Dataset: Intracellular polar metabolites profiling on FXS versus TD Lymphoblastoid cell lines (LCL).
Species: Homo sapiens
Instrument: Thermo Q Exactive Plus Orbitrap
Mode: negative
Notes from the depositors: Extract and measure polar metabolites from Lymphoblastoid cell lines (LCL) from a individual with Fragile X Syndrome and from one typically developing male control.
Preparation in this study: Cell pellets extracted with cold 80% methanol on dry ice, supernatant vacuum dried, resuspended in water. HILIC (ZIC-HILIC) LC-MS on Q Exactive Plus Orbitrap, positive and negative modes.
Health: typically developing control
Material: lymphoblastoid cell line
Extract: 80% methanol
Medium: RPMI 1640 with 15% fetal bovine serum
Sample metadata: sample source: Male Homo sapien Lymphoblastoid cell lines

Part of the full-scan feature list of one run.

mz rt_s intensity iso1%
168.041 942 6.1e4 -
137.054 942 4.4e4 -
117.045 942 4.1e4 -
109.003 942 4.0e4 -
139.014 944 4.1e4 -
157.129 945 5.0e4 -
137.023 945 4.3e4 -
143.035 946 5.3e4 -
146.060 946 4.9e4 -
80.010 946 4.6e4 -
213.149 948 4.6e4 -
183.138 948 4.1e4 -
159.127 948 4.1e4 -
123.038 949 4.5e4 -
217.084 949 4.1e4 -
147.055 952 5.1e4 -
157.116 954 6.0e4 -
161.913 955 6.8e4 -
118.008 955 4.4e4 -
163.076 958 4.3e4 -
156.041 958 4.0e4 -
74.023 960 2.9e5 -
112.003 961 4.2e4 -
181.072 961 4.0e4 -
144.019 961 4.0e4 -
157.116 962 5.7e4 -
220.084 962 5.4e4 -
136.014 962 4.9e4 -
170.046 962 4.8e4 -
155.035 962 4.7e4 -
118.004 962 4.5e4 -
132.039 962 4.4e4 -
215.093 962 4.1e4 -
189.041 964 5.8e4 -
164.057 964 5.5e4 -
174.041 964 4.7e4 -
117.045 964 4.5e4 -
188.093 964 4.3e4 -
147.055 964 4.1e4 -
186.041 964 4.1e4 -
194.056 964 4.1e4 -
224.094 964 4.0e4 -
138.066 965 1.5e5 -
76.003 965 8.7e4 -
137.054 965 4.9e4 -
201.089 965 4.4e4 -
109.003 965 4.2e4 -
157.116 973 5.4e4 -
137.023 973 4.0e4 -
100.984 974 4.2e5 -
199.073 974 7.8e4 -
211.073 974 6.7e4 -
119.035 974 5.9e4 -
206.068 974 5.3e4 -
192.077 974 5.0e4 -
188.093 974 4.4e4 -
215.068 974 4.3e4 -
108.032 974 4.1e4 -
168.102 977 4.3e4 -
157.117 979 4.6e4 -
156.066 980 4.6e4 -
137.054 981 5.3e4 -
76.987 981 4.3e4 -
